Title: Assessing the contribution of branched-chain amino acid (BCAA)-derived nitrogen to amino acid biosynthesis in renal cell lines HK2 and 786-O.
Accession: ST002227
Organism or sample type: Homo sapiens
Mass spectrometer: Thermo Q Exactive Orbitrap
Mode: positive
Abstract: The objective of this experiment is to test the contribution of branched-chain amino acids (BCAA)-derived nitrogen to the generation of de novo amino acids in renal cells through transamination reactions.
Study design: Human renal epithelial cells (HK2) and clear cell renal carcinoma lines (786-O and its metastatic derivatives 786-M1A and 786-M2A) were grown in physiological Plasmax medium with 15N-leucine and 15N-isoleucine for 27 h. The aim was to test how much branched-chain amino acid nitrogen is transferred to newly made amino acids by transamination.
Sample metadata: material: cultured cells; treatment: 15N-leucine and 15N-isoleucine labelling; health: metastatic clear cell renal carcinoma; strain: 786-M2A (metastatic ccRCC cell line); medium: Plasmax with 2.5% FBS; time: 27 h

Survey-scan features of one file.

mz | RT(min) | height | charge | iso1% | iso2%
444.030 | 14.05 | 1.2e5 | - | - | -
711.130 | 14.05 | 1.1e5 | - | - | -
581.040 | 14.05 | 1.0e5 | - | - | -
98.984 | 14.07 | 9.2e5 | - | - | -
715.721 | 14.07 | 6.3e5 | - | - | -
619.444 | 14.07 | 2.0e5 | - | - | -
212.084 | 14.07 | 2.0e5 | - | - | -
711.643 | 14.07 | 1.8e5 | - | - | -
660.821 | 14.07 | 1.4e5 | - | - | -
127.112 | 14.07 | 1.1e5 | - | - | -
715.887 | 14.10 | 7.3e5 | - | - | -
711.933 | 14.10 | 2.8e5 | - | - | -
706.649 | 14.10 | 2.0e5 | - | - | -
143.081 | 14.10 | 1.0e5 | - | - | -
137.029 | 14.12 | 2.2e5 | - | - | -
164.930 | 14.14 | 3.7e5 | - | - | -
618.694 | 14.14 | 2.8e5 | 2 | 79 | -
714.640 | 14.14 | 1.8e5 | - | - | -
716.471 | 14.14 | 1.8e5 | - | - | -
284.196 | 14.14 | 1.5e5 | - | - | -
452.393 | 14.14 | 1.1e5 | - | - | -
164.091 | 14.14 | 8.8e4 | - | - | -
710.787 | 14.16 | 5.9e5 | - | - | -
716.303 | 14.16 | 4.5e5 | - | - | -
164.128 | 14.16 | 1.2e5 | - | - | -
186.912 | 14.18 | 1.8e5 | - | - | -
114.127 | 14.18 | 1.1e5 | - | - | -
133.086 | 14.18 | 8.8e4 | - | - | -
98.984 | 14.20 | 8.7e5 | - | - | -
137.053 | 14.20 | 3.8e5 | - | - | -
712.006 | 14.20 | 1.7e5 | - | - | -
235.153 | 14.20 | 1.3e5 | - | - | -
210.169 | 14.23 | 1.3e5 | - | - | -
215.094 | 14.23 | 1.2e5 | - | - | -
155.117 | 14.23 | 1.1e5 | - | - | -
191.127 | 14.23 | 1.1e5 | - | - | -
243.157 | 14.25 | 2.7e5 | - | - | -
139.050 | 14.27 | 1.7e5 | - | - | -
117.067 | 14.27 | 1.0e5 | - | - | -
131.118 | 14.29 | 9.4e4 | - | - | -
184.081 | 14.29 | 8.8e4 | - | - | -
115.086 | 14.31 | 9.6e5 | - | - | -
212.127 | 14.31 | 9.7e4 | - | - | -
245.149 | 14.31 | 8.7e4 | - | - | -
255.097 | 14.33 | 5.0e5 | - | - | -
117.067 | 14.33 | 1.9e5 | - | - | -
319.897 | 14.33 | 9.1e4 | - | - | -
134.094 | 14.35 | 4.5e5 | - | - | -
483.991 | 14.35 | 3.3e5 | - | - | -
707.362 | 14.35 | 2.5e5 | - | - | -
157.097 | 14.35 | 1.1e5 | - | - | -
183.974 | 14.35 | 9.6e4 | - | - | -
189.134 | 14.40 | 2.7e5 | - | - | -
706.649 | 14.40 | 1.5e5 | - | - | -
707.506 | 14.40 | 1.3e5 | - | - | -
350.325 | 14.40 | 9.5e4 | - | - | -
711.500 | 14.42 | 1.4e5 | - | - | -
160.096 | 14.42 | 1.1e5 | - | - | -
260.010 | 14.42 | 1.0e5 | - | - | -
621.066 | 14.42 | 9.8e4 | - | - | -
618.321 | 14.44 | 1.9e5 | - | - | -
621.940 | 14.44 | 1.5e5 | - | - | -
714.639 | 14.44 | 1.5e5 | - | - | -
262.143 | 14.44 | 1.4e5 | - | - | -
218.110 | 14.44 | 1.2e5 | - | - | -
712.790 | 14.44 | 1.1e5 | - | - | -
237.169 | 14.44 | 9.8e4 | - | - | -
155.079 | 14.44 | 9.5e4 | - | - | -
112.050 | 14.46 | 6.4e5 | - | - | -
258.109 | 14.46 | 9.2e4 | - | - | -
103.086 | 14.46 | 9.0e4 | - | - | -
217.950 | 14.49 | 1.6e5 | - | - | -
714.806 | 14.49 | 1.2e5 | - | - | -
157.083 | 14.49 | 9.5e4 | - | - | -
619.069 | 14.51 | 2.8e5 | - | - | -
232.165 | 14.51 | 8.7e4 | - | - | -
175.144 | 14.53 | 3.2e5 | - | - | -
139.050 | 14.57 | 1.5e5 | - | - | -
172.133 | 14.57 | 1.3e5 | - | - | -
289.227 | 14.57 | 8.9e4 | - | - | -
618.197 | 14.59 | 1.4e5 | - | - | -
618.944 | 14.62 | 2.4e5 | - | - | -
212.086 | 14.64 | 1.5e5 | - | - | -
98.984 | 14.66 | 8.8e5 | - | - | -
277.094 | 14.66 | 1.7e5 | - | - | -
706.651 | 14.66 | 1.5e5 | - | - | -
162.076 | 14.66 | 1.0e5 | - | - | -
158.117 | 14.66 | 1.0e5 | - | - | -
344.058 | 14.68 | 7.3e5 | - | - | -
304.066 | 14.68 | 3.1e5 | - | - | -
706.792 | 14.68 | 1.7e5 | - | - | -
715.721 | 14.68 | 1.3e5 | - | - | -
193.133 | 14.68 | 1.2e5 | - | - | -
261.242 | 14.68 | 9.7e4 | - | - | -
260.185 | 14.68 | 9.6e4 | - | - | -
216.066 | 14.70 | 6.9e5 | 1 | 10 | -
323.072 | 14.70 | 5.8e5 | 1 | 17 | -
555.145 | 14.70 | 2.0e5 | - | - | -
239.931 | 14.70 | 1.4e5 | - | - | -
220.169 | 14.70 | 1.1e5 | - | - | -
345.054 | 14.70 | 1.0e5 | - | - | -
189.073 | 14.70 | 9.9e4 | - | - | -
275.103 | 14.72 | 1.7e5 | - | - | -
254.994 | 14.72 | 1.7e5 | - | - | -
212.063 | 14.72 | 1.0e5 | - | - | -
216.631 | 14.74 | 2.6e5 | - | - | -
193.094 | 14.74 | 1.9e5 | - | - | -
335.157 | 14.74 | 1.4e5 | - | - | -
257.148 | 14.74 | 1.2e5 | - | - | -
142.086 | 14.74 | 1.0e5 | - | - | -
125.107 | 14.76 | 1.6e5 | - | - | -
212.105 | 14.76 | 1.5e5 | - | - | -
127.086 | 14.76 | 1.4e5 | - | - | -
538.161 | 14.76 | 1.0e5 | - | - | -
154.086 | 14.76 | 9.3e4 | - | - | -
715.886 | 14.81 | 1.7e5 | - | - | -
158.173 | 14.81 | 1.5e5 | - | - | -
618.321 | 14.81 | 1.2e5 | - | - | -
116.107 | 14.83 | 1.2e5 | - | - | -
706.223 | 14.83 | 9.3e4 | - | - | -
188.175 | 14.85 | 3.5e5 | - | - | -
275.207 | 14.85 | 1.5e5 | - | - | -
158.165 | 14.87 | 1.7e5 | - | - | -
338.266 | 14.87 | 9.3e4 | - | - | -
621.567 | 14.89 | 1.7e5 | 1 | 41 | -
167.106 | 14.89 | 1.2e5 | - | - | -
173.092 | 14.89 | 9.2e4 | - | - | -
715.637 | 14.92 | 1.1e5 | - | - | -
145.097 | 14.92 | 1.1e5 | - | - | -
183.101 | 14.92 | 9.9e4 | - | - | -
98.984 | 14.94 | 7.6e5 | - | - | -
166.097 | 14.94 | 1.0e5 | - | - | -
129.077 | 14.94 | 8.9e4 | - | - | -
212.104 | 14.96 | 1.5e5 | - | - | -
134.081 | 14.96 | 9.3e4 | - | - | -
215.023 | 14.98 | 9.3e4 | - | - | -
383.217 | 14.98 | 8.9e4 | - | - | -
487.212 | 15.02 | 1.0e5 | - | - | -
428.035 | 15.05 | 2.0e5 | - | - | -
621.690 | 15.07 | 1.2e5 | - | - | -
111.055 | 15.07 | 1.1e5 | - | - | -
715.970 | 15.09 | 1.3e5 | - | - | -
111.044 | 15.11 | 9.1e4 | - | - | -
212.105 | 15.13 | 1.7e5 | - | - | -
621.815 | 15.13 | 1.6e5 | - | - | -
617.946 | 15.13 | 1.5e5 | - | - | -
114.066 | 15.15 | 1.7e5 | - | - | -
215.164 | 15.18 | 1.3e5 | - | - | -
258.109 | 15.20 | 4.1e5 | - | - | -
84.081 | 15.20 | 3.8e5 | - | - | -
128.070 | 15.20 | 3.7e5 | - | - | -
147.076 | 15.20 | 1.0e5 | - | - | -
99.091 | 15.20 | 9.1e4 | - | - | -
191.102 | 15.20 | 8.7e4 | - | - | -
358.199 | 15.22 | 9.1e5 | 1 | 15 | -
523.997 | 15.22 | 1.8e5 | - | - | -
237.196 | 15.22 | 1.2e5 | - | - | -
711.358 | 15.22 | 1.2e5 | - | - | -
611.183 | 15.22 | 1.1e5 | - | - | -
212.064 | 15.22 | 1.0e5 | - | - | -
98.984 | 15.24 | 8.3e5 | - | - | -
129.102 | 15.24 | 3.4e5 | - | - | -
166.064 | 15.24 | 1.4e5 | - | - | -
158.096 | 15.24 | 1.1e5 | - | - | -
169.094 | 15.26 | 4.4e5 | - | - | -
203.223 | 15.26 | 3.1e5 | - | - | -
212.086 | 15.26 | 1.6e5 | - | - | -
139.050 | 15.26 | 1.4e5 | - | - | -
340.189 | 15.26 | 1.2e5 | - | - | -
621.567 | 15.26 | 1.0e5 | - | - | -
148.109 | 15.26 | 9.6e4 | - | - | -
320.242 | 15.28 | 2.7e5 | - | - | -
173.081 | 15.30 | 1.3e5 | - | - | -
709.645 | 15.30 | 9.6e4 | - | - | -
212.127 | 15.35 | 1.3e5 | - | - | -
707.364 | 15.35 | 1.3e5 | - | - | -
170.096 | 15.35 | 9.4e4 | - | - | -
114.055 | 15.35 | 9.0e4 | - | - | -
303.213 | 15.37 | 1.0e5 | - | - | -
189.123 | 15.37 | 8.9e4 | - | - | -
146.081 | 15.41 | 1.2e5 | - | - | -
622.440 | 15.41 | 1.0e5 | - | - | -
348.028 | 15.43 | 1.5e5 | - | - | -
619.319 | 15.43 | 1.1e5 | - | - | -
188.128 | 15.45 | 1.1e5 | - | - | -
413.265 | 15.45 | 9.7e4 | - | - | -
332.998 | 15.48 | 4.1e5 | 1 | 12 | -
139.050 | 15.48 | 1.3e5 | - | - | -
242.157 | 15.48 | 1.3e5 | - | - | -
710.644 | 15.50 | 1.7e5 | - | - | -
238.897 | 15.50 | 1.6e5 | - | - | -
254.173 | 15.54 | 1.0e5 | - | - | -
260.879 | 15.58 | 1.8e5 | - | - | -
136.105 | 15.58 | 1.2e5 | - | - | -
204.922 | 15.60 | 8.8e4 | - | - | -
212.104 | 15.63 | 1.3e5 | - | - | -
174.112 | 15.63 | 9.6e4 | - | - | -
706.223 | 15.63 | 9.1e4 | - | - | -
160.180 | 15.65 | 2.6e5 | - | - | -
125.038 | 15.65 | 1.4e5 | - | - | -
